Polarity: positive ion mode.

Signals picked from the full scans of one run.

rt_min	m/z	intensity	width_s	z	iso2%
16.50	377.298	8.8e1	6	-	-
16.50	465.344	6.4e1	3	-	-
16.50	678.696	5.7e1	4	-	-
16.50	112.015	5.1e1	5	-	-
16.50	251.187	3.5e1	6	-	-
16.51	564.533	1.7e2	2	-	-
16.51	552.535	1.6e2	7	-	-
16.51	438.390	1.3e2	5	-	-
16.51	653.557	1.2e2	9	-	-
16.51	530.454	1.2e2	9	-	-
16.51	380.324	9.7e1	46	-	-
16.51	616.586	8.9e1	6	-	-
16.51	448.380	8.6e1	10	-	-
16.51	502.429	8.1e1	4	-	-
16.51	802.637	7.8e1	9	-	-
16.51	460.374	7.5e1	28	-	-
16.51	472.374	5.5e1	4	-	-
16.51	771.619	3.9e1	5	-	-
16.51	636.618	1.3e2	5	-	-
16.51	690.671	6.6e1	5	-	-
16.51	759.616	6.3e1	4	-	-
16.51	365.285	6.0e1	4	-	-
16.51	704.707	4.8e1	2	-	-
16.51	417.318	4.6e1	5	-	-
16.52	467.429	1.6e2	11	-	-
16.52	749.556	1.5e2	8	-	-
16.52	626.557	1.3e2	4	-	-
16.52	469.443	9.2e1	5	-	-
16.52	758.603	8.5e1	6	-	-
16.52	415.303	7.8e1	8	-	-
16.52	765.538	7.5e1	6	-	-
16.52	526.537	7.3e1	5	-	-
16.52	791.605	4.7e1	4	-	-
16.52	387.272	3.6e1	4	-	-
16.52	555.582	3.3e1	6	-	-
16.53	548.500	1.7e2	15	-	-
16.53	546.477	1.4e2	2	-	-
16.53	506.453	1.3e2	8	-	-
16.53	473.383	1.2e2	9	-	-
16.53	574.513	1.2e2	5	-	-
